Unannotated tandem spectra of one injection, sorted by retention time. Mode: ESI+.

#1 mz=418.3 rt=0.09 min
peak_list = {249.1: 100, 267.2: 30, 231.1: 29, 201.3: 28, 401.6: 23, 175.1: 21, 193.1: 19, 221.1: 18, 173.5: 12, 319.1: 11}

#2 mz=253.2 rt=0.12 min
peak_list = {212.2: 100, 230.2: 95, 189.1: 40, 132.1: 39, 230.2: 30, 194.1: 29, 150.1: 27, 185.1: 11, 126.1: 9, 171.1: 8}

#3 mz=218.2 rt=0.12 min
peak_list = {177.1: 100, 115.1: 58, 56.0: 15, 97.1: 15, 136.1: 11, 133.1: 11, 195.2: 10, 105.1: 6, 129.1: 4}

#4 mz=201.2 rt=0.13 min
peak_list = {132.1: 100, 150.1: 53, 178.2: 21, 160.1: 20, 116.1: 16, 114.1: 13, 156.1: 9, 134.1: 8, 173.2: 7, 133.1: 6}

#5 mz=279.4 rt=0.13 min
peak_list = {279.4: 100, 219.3: 33, 216.1: 14, 149.2: 14, 172.1: 9, 201.2: 8, 216.2: 7, 173.5: 4, 198.1: 3, 118.1: 3}

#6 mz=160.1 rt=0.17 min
peak_list = {132.1: 100, 150.1: 52, 114.1: 33, 73.0: 27, 91.0: 16, 57.0: 14, 60.1: 10, 116.1: 9, 71.0: 5, 134.1: 4}

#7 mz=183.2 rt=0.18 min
peak_list = {85.0: 100, 118.1: 26, 103.1: 23, 117.1: 16, 144.1: 13, 162.2: 9, 121.1: 9, 121.1: 8, 126.1: 6, 134.1: 5}

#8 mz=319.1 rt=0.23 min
peak_list = {255.1: 100, 273.1: 49, 245.1: 35, 227.1: 32, 247.1: 27, 250.1: 26, 268.2: 22, 199.1: 22, 278.2: 19, 309.1: 15}

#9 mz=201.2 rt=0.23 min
peak_list = {132.1: 100, 150.1: 57, 178.2: 24, 160.1: 19, 116.1: 19, 173.2: 9, 134.1: 8, 114.1: 8, 73.0: 6, 156.1: 4}

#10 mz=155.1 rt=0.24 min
peak_list = {114.1: 100, 73.0: 85, 91.0: 66, 132.1: 26, 109.1: 10}

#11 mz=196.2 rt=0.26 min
peak_list = {114.1: 100, 132.1: 57, 73.0: 42, 91.0: 28, 155.1: 8, 109.1: 4}

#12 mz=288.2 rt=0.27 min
peak_list = {227.1: 100, 283.2: 32, 255.1: 24, 209.1: 18, 265.1: 10, 250.2: 7, 237.1: 6, 181.1: 5}

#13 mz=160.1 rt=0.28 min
peak_list = {132.1: 100, 114.1: 31, 116.1: 24, 57.0: 20, 150.1: 19, 73.0: 18, 91.0: 11, 60.1: 7, 71.0: 5}

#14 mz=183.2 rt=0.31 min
peak_list = {114.1: 100, 132.1: 55, 73.0: 22, 160.1: 18, 57.0: 17, 119.1: 13, 91.0: 13, 142.1: 12, 155.1: 8}

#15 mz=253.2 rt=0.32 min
peak_list = {212.2: 100, 194.1: 53, 132.1: 36, 230.2: 29, 171.1: 18, 189.1: 14, 150.1: 9, 230.2: 7, 185.1: 6, 212.1: 5}

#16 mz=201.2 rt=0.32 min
peak_list = {132.1: 100, 150.1: 56, 178.2: 25, 160.1: 18, 116.1: 16, 173.2: 11, 134.1: 9, 114.1: 7, 156.1: 4, 73.0: 4}

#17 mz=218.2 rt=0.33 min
peak_list = {177.1: 100, 115.1: 60, 97.1: 17, 56.0: 14, 136.1: 13, 133.1: 12, 195.2: 11, 149.1: 9, 105.1: 7, 167.2: 6}

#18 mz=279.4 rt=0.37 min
peak_list = {279.4: 100, 219.3: 48, 149.2: 17, 216.2: 6, 173.5: 5, 234.2: 4, 172.1: 4, 201.2: 3, 220.3: 2, 216.1: 2}

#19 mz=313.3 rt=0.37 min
peak_list = {249.1: 100, 193.1: 49, 175.1: 44, 221.1: 35, 85.0: 31, 231.1: 30, 267.2: 16, 211.1: 13, 203.1: 12, 239.2: 7}

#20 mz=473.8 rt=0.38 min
peak_list = {473.8: 100, 173.5: 17, 200.3: 12, 173.5: 9, 291.1: 4, 437.0: 4, 443.0: 4, 149.5: 4, 325.5: 4, 371.9: 3}

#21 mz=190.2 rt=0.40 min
peak_list = {149.2: 100, 149.1: 58, 167.2: 32, 131.1: 20, 121.1: 13, 91.0: 10, 134.1: 6, 65.1: 5, 190.2: 5, 90.0: 4}

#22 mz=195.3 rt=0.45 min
peak_list = {114.1: 100, 132.1: 60, 73.0: 47, 91.0: 28, 195.3: 14, 138.2: 10, 155.1: 10, 113.1: 9, 89.1: 9, 72.0: 7}

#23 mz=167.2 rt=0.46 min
peak_list = {85.0: 100, 103.1: 25, 121.1: 11, 57.1: 8, 57.0: 7, 144.1: 6, 103.1: 5, 149.2: 4, 107.2: 4, 126.1: 4}

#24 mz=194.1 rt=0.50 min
peak_list = {112.1: 100, 130.1: 63, 135.2: 60, 194.3: 58, 71.0: 38, 189.1: 24, 89.0: 24, 58.1: 12, 71.0: 11, 153.1: 9}

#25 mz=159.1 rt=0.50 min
peak_list = {56.0: 100, 115.1: 57, 118.1: 38, 73.0: 22, 136.1: 21, 91.0: 19, 77.0: 17, 95.0: 16, 108.1: 12, 131.1: 12}

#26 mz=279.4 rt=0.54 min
peak_list = {279.4: 100, 219.3: 41, 149.2: 16, 234.2: 4, 172.1: 4, 216.2: 4, 173.5: 3, 216.1: 2, 57.1: 2}

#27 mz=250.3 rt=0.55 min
peak_list = {232.3: 100, 204.3: 43, 124.1: 43, 186.2: 40, 250.3: 36, 105.1: 27, 168.1: 19, 204.1: 13, 173.5: 13, 227.2: 13}

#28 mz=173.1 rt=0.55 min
peak_list = {132.1: 100, 114.1: 38, 73.0: 25, 150.1: 20, 91.0: 19, 155.1: 17, 150.1: 13, 173.2: 12, 132.1: 12, 91.0: 11}

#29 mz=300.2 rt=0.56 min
peak_list = {254.1: 100, 192.1: 79, 236.1: 79, 174.0: 73, 277.2: 65, 237.1: 56, 164.0: 48, 209.1: 32, 146.0: 17, 259.1: 17}

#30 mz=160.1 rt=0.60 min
peak_list = {132.1: 100, 150.1: 49, 114.1: 31, 73.0: 27, 91.0: 16, 57.0: 14, 116.1: 10, 60.1: 9, 134.1: 6, 155.1: 4}

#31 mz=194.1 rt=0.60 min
peak_list = {112.1: 100, 135.2: 41, 194.3: 35, 71.0: 34, 89.0: 22, 130.1: 21, 171.1: 11, 189.1: 11, 194.1: 9, 58.1: 7}

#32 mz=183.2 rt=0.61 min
peak_list = {114.1: 100, 132.1: 53, 73.0: 22, 160.1: 18, 57.0: 13, 142.1: 12, 91.0: 11, 119.1: 9, 155.1: 7}

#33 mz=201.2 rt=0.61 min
peak_list = {132.1: 100, 116.1: 45, 160.1: 31, 150.1: 20, 114.1: 10, 178.2: 8, 134.1: 5, 57.0: 4, 73.0: 4}

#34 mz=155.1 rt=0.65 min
peak_list = {114.1: 100, 73.0: 91, 91.0: 74, 132.1: 60, 109.1: 16, 155.1: 7, 155.3: 5, 150.1: 4}

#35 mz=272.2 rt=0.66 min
peak_list = {193.1: 100, 85.0: 67, 249.1: 61, 175.1: 58, 221.1: 40, 211.1: 20, 231.1: 19, 103.1: 18, 267.2: 14, 173.5: 14}

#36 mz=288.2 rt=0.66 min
peak_list = {227.1: 100, 283.2: 36, 255.1: 27, 209.1: 21, 265.1: 14, 250.2: 8, 237.1: 6, 181.1: 5}

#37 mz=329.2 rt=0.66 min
peak_list = {265.1: 100, 209.1: 62, 237.1: 33, 247.1: 24, 227.1: 24, 283.2: 15, 191.1: 13, 255.1: 8, 219.1: 6, 266.1: 5}

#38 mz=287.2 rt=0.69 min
peak_list = {227.1: 100, 241.1: 46, 283.2: 30, 255.1: 29, 209.1: 14, 223.2: 13, 226.1: 12, 264.2: 11, 213.1: 10, 265.1: 10}

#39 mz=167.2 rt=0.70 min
peak_list = {85.0: 100, 103.1: 25, 121.1: 11, 57.0: 8, 144.1: 7, 126.1: 5}

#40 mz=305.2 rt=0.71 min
peak_list = {254.1: 100, 192.1: 66, 236.1: 56, 174.0: 43, 164.0: 40, 209.1: 39, 146.2: 33, 241.2: 31, 241.2: 30, 277.1: 26}

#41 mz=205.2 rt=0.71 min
peak_list = {146.2: 100, 164.2: 39, 136.2: 38, 118.2: 23, 187.2: 16, 115.1: 10, 159.2: 10, 128.1: 9, 169.2: 8, 177.2: 8}

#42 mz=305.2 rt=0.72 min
peak_list = {254.1: 100, 91.1: 56, 173.5: 43, 192.1: 36, 259.2: 35, 277.2: 29, 295.2: 25, 164.0: 22, 215.2: 18, 282.2: 17}

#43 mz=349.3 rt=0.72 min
peak_list = {267.2: 100, 285.2: 64, 91.1: 55, 257.2: 51, 285.2: 39, 286.2: 15, 303.2: 12, 205.2: 12, 173.5: 12, 349.5: 12}

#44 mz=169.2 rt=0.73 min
peak_list = {128.1: 100, 146.2: 86, 118.2: 59, 136.2: 58, 100.1: 37, 105.1: 32, 164.2: 19, 87.1: 14, 123.1: 8, 151.2: 8}

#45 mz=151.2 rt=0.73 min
peak_list = {128.1: 100, 100.1: 72, 105.1: 60, 87.1: 37, 110.1: 19, 82.1: 18, 69.1: 15, 87.1: 8, 118.2: 8, 146.2: 6}

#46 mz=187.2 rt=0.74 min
peak_list = {146.2: 100, 136.2: 54, 164.2: 39, 118.2: 34, 128.1: 12, 169.2: 10, 159.2: 6, 100.1: 4}

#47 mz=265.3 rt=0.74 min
peak_list = {219.2: 100, 201.2: 61, 191.2: 20, 173.1: 10, 242.2: 8, 265.4: 6, 220.2: 5, 224.2: 4, 183.1: 4}

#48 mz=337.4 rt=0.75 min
peak_list = {337.4: 100, 91.1: 23, 173.5: 11, 337.5: 10, 337.5: 10, 337.5: 7, 337.6: 6, 251.2: 6, 233.2: 5, 197.8: 4}

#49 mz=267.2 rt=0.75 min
peak_list = {91.1: 100, 221.2: 50, 203.2: 26, 267.4: 21, 267.4: 17, 159.1: 16, 226.1: 16, 173.5: 12, 162.2: 9, 173.5: 8}

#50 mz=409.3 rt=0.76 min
peak_list = {91.1: 100, 273.2: 37, 159.1: 27, 205.2: 24, 227.2: 18, 274.2: 6}

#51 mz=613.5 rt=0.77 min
peak_list = {227.2: 100, 273.2: 71, 91.1: 65, 159.1: 43, 409.3: 25, 205.2: 19, 341.3: 16, 274.2: 11, 410.3: 5, 363.3: 4}

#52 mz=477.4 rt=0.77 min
peak_list = {91.1: 100, 273.2: 69, 227.2: 43, 159.1: 41, 205.2: 29, 274.2: 14, 341.3: 8, 173.5: 7}

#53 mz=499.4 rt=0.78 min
peak_list = {227.2: 100, 91.1: 64, 159.1: 56, 81.0: 18, 217.1: 10, 228.2: 7, 363.3: 6, 295.2: 4}

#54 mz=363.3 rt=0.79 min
peak_list = {91.1: 100, 81.0: 60, 159.1: 42, 227.2: 18, 83.0: 11, 173.5: 7, 165.1: 7, 173.5: 7, 227.1: 5}

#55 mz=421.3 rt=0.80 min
peak_list = {81.0: 100, 83.0: 32, 91.1: 31, 421.5: 28, 217.1: 22, 227.2: 17, 173.5: 13, 159.1: 10, 199.1: 8, 197.1: 7}

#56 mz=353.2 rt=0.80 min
peak_list = {81.0: 100, 83.0: 17, 91.1: 12, 165.1: 10, 173.5: 9, 125.0: 6, 165.1: 6, 197.1: 6, 173.5: 5, 127.0: 5}

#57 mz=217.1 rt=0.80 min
peak_list = {81.0: 100, 217.3: 83, 91.1: 17, 155.2: 10, 152.1: 9, 173.3: 9, 173.5: 8, 194.1: 8, 111.2: 6, 135.0: 6}

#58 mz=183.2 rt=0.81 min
peak_list = {114.1: 100, 132.1: 59, 73.0: 23, 160.1: 22, 57.0: 14, 142.1: 11, 91.0: 11, 119.1: 11, 155.1: 7}

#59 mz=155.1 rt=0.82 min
peak_list = {114.1: 100, 73.0: 79, 91.0: 65, 132.1: 23, 109.1: 7, 155.3: 4}

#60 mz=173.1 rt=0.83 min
peak_list = {91.0: 100, 150.1: 81, 132.1: 72, 173.2: 39, 132.1: 33, 114.1: 23, 109.0: 22, 73.0: 15, 173.2: 14, 91.0: 8}

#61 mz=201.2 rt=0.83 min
peak_list = {132.1: 100, 150.1: 53, 201.3: 40, 183.3: 29, 178.2: 26, 160.1: 23, 156.1: 16, 116.1: 14, 114.1: 13, 178.1: 11}

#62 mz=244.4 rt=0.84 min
peak_list = {244.4: 100, 226.3: 58, 180.3: 18, 85.0: 11, 182.3: 10, 121.0: 10, 162.2: 8, 173.5: 6, 208.3: 6, 144.1: 6}

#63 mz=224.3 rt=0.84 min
peak_list = {114.1: 100, 132.1: 47, 160.1: 46, 224.4: 31, 142.1: 29, 93.2: 18, 165.2: 14, 73.0: 11, 156.1: 9, 121.2: 9}

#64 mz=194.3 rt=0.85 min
peak_list = {135.2: 100, 194.3: 98, 58.1: 23, 107.2: 13, 112.1: 6}

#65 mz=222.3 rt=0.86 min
peak_list = {222.3: 100, 163.2: 64, 112.1: 61, 140.1: 33, 119.2: 28, 58.1: 25, 178.3: 21, 91.1: 20, 135.2: 18, 158.1: 17}

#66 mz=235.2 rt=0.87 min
peak_list = {212.2: 100, 189.1: 64, 194.1: 47, 212.1: 15, 114.1: 12, 132.1: 11, 235.4: 10, 194.1: 9, 235.2: 9, 171.1: 9}

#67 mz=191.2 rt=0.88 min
peak_list = {150.1: 100, 168.1: 88, 106.1: 77, 91.0: 28, 150.1: 27, 108.0: 25, 133.1: 25, 150.2: 22, 132.1: 22, 115.1: 20}

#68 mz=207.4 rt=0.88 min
peak_list = {85.0: 100, 144.1: 22, 103.1: 19, 126.1: 13, 121.1: 8, 185.1: 6, 89.1: 4, 162.2: 4}

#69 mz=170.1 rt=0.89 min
peak_list = {115.1: 100, 129.1: 53, 56.0: 38, 97.1: 36, 170.3: 22, 147.1: 18, 93.1: 7, 92.1: 6, 170.3: 6, 138.1: 5}

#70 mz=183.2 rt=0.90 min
peak_list = {114.1: 100, 132.1: 55, 73.0: 21, 160.1: 19, 119.1: 17, 142.1: 15, 57.0: 14, 91.0: 12, 155.1: 8, 142.1: 5}

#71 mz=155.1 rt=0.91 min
peak_list = {114.1: 100, 73.0: 100, 91.0: 83, 132.1: 62, 109.1: 19, 155.3: 13, 73.1: 8, 155.1: 7, 150.1: 4}

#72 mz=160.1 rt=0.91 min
peak_list = {132.1: 100, 114.1: 42, 150.1: 27, 116.1: 25, 57.0: 18, 73.0: 18, 91.0: 14, 60.1: 6, 160.2: 5, 71.0: 5}

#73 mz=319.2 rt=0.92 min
peak_list = {273.1: 100, 245.1: 37, 296.2: 21, 173.5: 16, 283.2: 15, 227.1: 15, 296.2: 13, 199.1: 13, 232.2: 12, 220.1: 11}

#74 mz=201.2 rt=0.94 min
peak_list = {132.1: 100, 150.1: 60, 178.2: 26, 160.1: 22, 116.1: 18, 173.2: 13, 114.1: 12, 134.1: 9, 156.1: 7, 178.1: 6}

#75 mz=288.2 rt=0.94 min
peak_list = {209.1: 100, 227.1: 45, 265.1: 45, 237.1: 34, 191.1: 13, 255.1: 11, 247.1: 11, 229.2: 10, 173.5: 9, 188.1: 7}

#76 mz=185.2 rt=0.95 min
peak_list = {85.0: 100, 103.1: 24, 118.1: 14, 144.1: 11, 121.1: 11, 117.1: 9, 162.2: 8, 126.1: 8, 173.5: 6, 121.1: 6}

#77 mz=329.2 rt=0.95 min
peak_list = {265.1: 100, 209.1: 63, 237.1: 29, 247.1: 23, 227.1: 21, 283.2: 14, 191.1: 12, 255.1: 9, 99.1: 7, 266.1: 6}

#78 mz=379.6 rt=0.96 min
peak_list = {250.3: 100, 232.3: 87, 251.3: 19, 233.3: 9, 173.5: 8, 71.2: 7, 204.3: 5}

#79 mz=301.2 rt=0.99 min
peak_list = {237.1: 100, 209.1: 60, 196.2: 30, 173.1: 22, 255.1: 19, 227.1: 18, 219.1: 15, 260.2: 13, 173.5: 12, 238.1: 11}

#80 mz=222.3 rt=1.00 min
peak_list = {222.3: 100, 112.1: 86, 119.2: 57, 58.1: 56, 158.1: 52, 130.1: 50, 135.2: 40, 178.3: 40, 91.1: 38, 140.1: 30}

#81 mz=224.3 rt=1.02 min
peak_list = {114.1: 100, 160.1: 57, 224.4: 51, 132.1: 50, 142.1: 37, 93.2: 31, 165.2: 20, 121.2: 13, 73.0: 10, 79.1: 9}

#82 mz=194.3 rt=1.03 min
peak_list = {135.2: 100, 194.3: 93, 58.1: 23, 112.1: 17, 107.2: 15, 130.1: 9, 71.0: 8, 189.1: 4, 89.0: 4}

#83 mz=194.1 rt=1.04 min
peak_list = {135.2: 100, 194.3: 90, 112.1: 29, 58.1: 25, 130.1: 17, 107.2: 14, 71.0: 12, 89.0: 8, 189.1: 8}

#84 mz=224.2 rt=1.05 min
peak_list = {114.1: 100, 142.1: 54, 224.4: 31, 160.1: 22, 132.1: 17, 93.2: 16, 165.2: 11, 98.1: 10, 57.0: 9, 121.2: 8}

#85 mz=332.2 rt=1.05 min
peak_list = {269.2: 100, 149.2: 62, 189.1: 47, 309.2: 33, 212.2: 24, 287.2: 22, 291.2: 21, 255.1: 19, 268.2: 18, 219.1: 16}

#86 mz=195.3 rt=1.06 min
peak_list = {114.1: 100, 195.3: 33, 73.0: 33, 89.1: 32, 132.1: 25, 91.0: 22, 138.2: 20, 113.1: 18, 195.3: 18, 72.0: 14}

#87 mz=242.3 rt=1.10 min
peak_list = {160.1: 100, 132.1: 95, 116.1: 56, 178.2: 30, 150.1: 19, 134.1: 6}

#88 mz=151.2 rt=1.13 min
peak_list = {89.1: 100, 87.1: 12, 98.6: 11, 96.1: 7, 114.1: 6, 151.2: 5, 133.2: 4, 107.2: 4}

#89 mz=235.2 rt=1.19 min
peak_list = {212.2: 100, 189.1: 63, 194.1: 44, 114.1: 16, 171.1: 12, 235.2: 10, 132.1: 8, 173.5: 7, 207.1: 4}

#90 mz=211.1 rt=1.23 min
peak_list = {129.1: 100, 115.1: 76, 97.1: 27, 147.1: 26, 56.0: 14, 147.2: 12, 188.1: 10, 126.1: 8, 173.5: 6, 146.2: 6}

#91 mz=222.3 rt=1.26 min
peak_list = {112.1: 100, 222.3: 77, 130.1: 60, 158.1: 54, 119.2: 41, 58.1: 40, 140.1: 33, 178.3: 30, 135.2: 28, 91.1: 27}

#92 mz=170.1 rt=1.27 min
peak_list = {131.1: 100, 108.1: 56, 149.1: 55, 126.1: 26, 72.0: 25, 90.0: 23, 109.2: 7, 73.0: 6, 131.2: 6, 75.1: 5}

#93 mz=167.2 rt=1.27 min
peak_list = {85.0: 100, 103.1: 22, 121.1: 13, 57.0: 10, 57.1: 6, 144.1: 5, 75.1: 4}

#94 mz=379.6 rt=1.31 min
peak_list = {250.3: 100, 232.3: 75, 251.3: 15, 233.3: 13, 71.2: 10, 105.1: 6, 173.5: 5, 305.2: 5, 316.2: 4}

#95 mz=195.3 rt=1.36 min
peak_list = {114.1: 100, 73.0: 37, 132.1: 23, 91.0: 20, 195.3: 18, 89.1: 14, 138.2: 12, 113.1: 8, 72.0: 5, 110.1: 4}

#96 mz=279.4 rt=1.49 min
peak_list = {279.4: 100, 219.3: 38, 149.2: 17, 234.2: 10, 172.1: 8, 216.1: 5, 216.2: 4, 173.5: 3, 220.3: 2, 57.1: 2}

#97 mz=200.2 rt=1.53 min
peak_list = {115.1: 100, 56.0: 47, 136.1: 26, 159.1: 20, 154.1: 16, 177.1: 12, 118.1: 8, 91.0: 8, 126.1: 7, 73.0: 7}

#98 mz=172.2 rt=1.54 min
peak_list = {131.1: 100, 149.1: 56, 108.1: 52, 90.0: 31, 72.0: 26, 126.1: 24, 73.0: 12, 172.3: 8, 131.2: 8, 93.1: 6}

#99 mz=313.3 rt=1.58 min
peak_list = {267.2: 100, 249.1: 76, 193.1: 60, 85.0: 38, 221.1: 35, 211.1: 35, 239.2: 20, 175.1: 18, 91.1: 16, 173.5: 10}

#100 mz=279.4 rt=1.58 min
peak_list = {279.4: 100, 219.3: 44, 149.2: 16, 172.1: 10, 234.2: 10, 216.2: 5, 216.1: 4, 173.5: 3, 201.2: 2, 220.3: 2}

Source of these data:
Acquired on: Orbitrap ID-X
Study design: Interlaboratory comparison of LC-MS analysis of marine dissolved organic matter and algal extracts. Samples include algal extracts (A), a mixture (M), and dilutions/mixtures thereof, with blanks and QC mixes measured in triplicate in positive mode.
Run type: blank
Method: Orbitrap ID-X, positive mode, MS2
Study: DOM Interlab-LCMS 2021 - lab13
MassIVE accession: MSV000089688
